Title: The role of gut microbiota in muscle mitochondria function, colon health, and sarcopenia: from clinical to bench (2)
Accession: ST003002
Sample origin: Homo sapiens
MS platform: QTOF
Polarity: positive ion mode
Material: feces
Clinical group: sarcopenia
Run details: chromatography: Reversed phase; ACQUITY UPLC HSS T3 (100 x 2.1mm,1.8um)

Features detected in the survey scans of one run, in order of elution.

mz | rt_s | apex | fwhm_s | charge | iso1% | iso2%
299.104 | 154 | 6.6e2 | 2 | - | - | -
316.154 | 154 | 5.4e2 | 2 | - | - | -
94.041 | 154 | 3.9e2 | 18 | - | - | -
120.081 | 154 | 3.1e2 | 2 | - | - | -
278.139 | 155 | 1.5e3 | 3 | - | - | -
450.167 | 155 | 5.4e2 | 7 | - | - | -
283.201 | 155 | 5.0e2 | 2 | - | - | -
290.140 | 155 | 4.9e2 | 7 | - | - | -
367.149 | 155 | 6.8e2 | 9 | - | - | -
250.118 | 155 | 6.4e2 | 3 | - | - | -
211.096 | 155 | 5.9e2 | 18 | - | - | -
337.139 | 155 | 5.9e2 | 5 | - | - | -
255.133 | 155 | 5.5e2 | 2 | - | - | -
314.138 | 155 | 4.9e2 | 2 | - | - | -
335.161 | 155 | 4.6e2 | 23 | - | - | -
265.117 | 155 | 4.3e2 | 3 | - | - | -
193.085 | 155 | 3.8e2 | 10 | - | - | -
197.125 | 155 | 3.7e2 | 2 | - | - | -
139.074 | 155 | 3.3e2 | 6 | - | - | -
475.121 | 155 | 3.1e2 | 3 | - | - | -
126.021 | 155 | 3.0e2 | 9 | - | - | -
331.198 | 156 | 8.6e2 | 3 | - | - | -
156.102 | 156 | 6.5e2 | 3 | - | - | -
323.123 | 156 | 5.0e2 | 2 | - | - | -
303.135 | 156 | 3.5e2 | 10 | - | - | -
201.075 | 156 | 3.2e2 | 3 | - | - | -
283.116 | 156 | 3.1e2 | 16 | - | - | -
83.050 | 156 | 3.1e2 | 3 | - | - | -
114.092 | 156 | 8.9e2 | 4 | - | - | -
165.054 | 156 | 6.8e2 | 3 | - | - | -
440.158 | 156 | 4.0e2 | 2 | - | - | -
171.966 | 156 | 3.3e2 | 9 | - | - | -
317.152 | 156 | 3.1e2 | 4 | - | - | -
311.169 | 157 | 1.2e3 | 3 | - | - | -
314.180 | 157 | 1.1e3 | 3 | - | - | -
254.102 | 157 | 5.7e2 | 4 | - | - | -
240.123 | 157 | 5.1e2 | 12 | - | - | -
297.181 | 157 | 4.1e2 | 4 | - | - | -
237.122 | 157 | 3.5e2 | 2 | - | - | -
379.185 | 157 | 3.3e2 | 8 | - | - | -
261.128 | 157 | 3.0e2 | 6 | - | - | -
95.049 | 157 | 1.4e3 | 4 | - | - | -
297.154 | 157 | 7.9e2 | 2 | - | - | -
321.094 | 157 | 7.2e2 | 3 | - | - | -
333.154 | 157 | 5.8e2 | 4 | - | - | -
169.086 | 157 | 5.4e2 | 13 | - | - | -
158.118 | 157 | 4.1e2 | 2 | - | - | -
341.170 | 157 | 4.0e2 | 7 | - | - | -
289.119 | 157 | 3.5e2 | 4 | - | - | -
349.089 | 158 | 6.2e2 | 3 | - | - | -
251.089 | 158 | 4.9e2 | 15 | - | - | -
330.239 | 158 | 4.6e2 | 3 | - | - | -
363.156 | 158 | 3.6e2 | 15 | - | - | -
67.054 | 158 | 3.5e2 | 2 | - | - | -
116.070 | 158 | 3.4e2 | 8 | - | - | -
501.099 | 158 | 3.3e2 | 3 | - | - | -
231.086 | 158 | 3.1e2 | 2 | - | - | -
337.212 | 158 | 3.0e2 | 3 | - | - | -
172.988 | 158 | 4.0e2 | 3 | - | - | -
239.089 | 158 | 3.5e2 | 10 | - | - | -
377.174 | 158 | 3.4e2 | 10 | - | - | -
272.233 | 159 | 1.5e3 | 4 | - | - | -
210.113 | 159 | 1.2e3 | 3 | - | - | -
450.162 | 159 | 7.3e2 | 5 | - | - | -
352.223 | 159 | 3.9e2 | 3 | - | - | -
307.201 | 160 | 1.1e3 | 6 | - | - | -
287.208 | 160 | 1.1e3 | 3 | - | - | -
273.085 | 160 | 8.3e2 | 2 | - | - | -
307.128 | 160 | 6.6e2 | 7 | - | - | -
421.166 | 160 | 5.4e2 | 3 | - | - | -
236.128 | 160 | 5.2e2 | 3 | - | - | -
457.130 | 160 | 4.7e2 | 4 | - | - | -
246.079 | 160 | 3.7e2 | 2 | - | - | -
439.120 | 160 | 3.3e2 | 2 | - | - | -
323.073 | 160 | 1.7e3 | 4 | - | - | -
251.101 | 160 | 1.4e3 | 3 | - | - | -
277.155 | 160 | 1.0e3 | 5 | - | - | -
251.175 | 160 | 8.2e2 | 4 | - | - | -
183.112 | 160 | 5.6e2 | 2 | - | - | -
138.055 | 160 | 4.9e2 | 3 | - | - | -
89.060 | 160 | 4.7e2 | 2 | - | - | -
229.154 | 160 | 3.8e2 | 7 | - | - | -
308.200 | 160 | 3.3e2 | 2 | - | - | -
335.162 | 160 | 3.2e2 | 2 | - | - | -
256.082 | 161 | 1.4e3 | 3 | - | - | -
255.133 | 161 | 1.1e3 | 4 | - | - | -
318.118 | 161 | 7.8e2 | 5 | - | - | -
287.103 | 161 | 5.7e2 | 3 | - | - | -
296.197 | 161 | 5.1e2 | 2 | - | - | -
202.083 | 161 | 5.1e2 | 2 | - | - | -
339.047 | 161 | 3.4e2 | 2 | - | - | -
94.041 | 161 | 3.3e2 | 19 | - | - | -
210.076 | 161 | 1.1e3 | 3 | - | - | -
313.187 | 161 | 1.1e3 | 4 | - | - | -
170.056 | 161 | 8.7e2 | 2 | - | - | -
252.160 | 161 | 8.5e2 | 4 | - | - | -
327.021 | 161 | 5.8e2 | 3 | - | - | -
273.160 | 161 | 4.2e2 | 4 | - | - | -
87.044 | 161 | 3.3e2 | 8 | - | - | -
349.003 | 161 | 3.3e2 | 2 | - | - | -
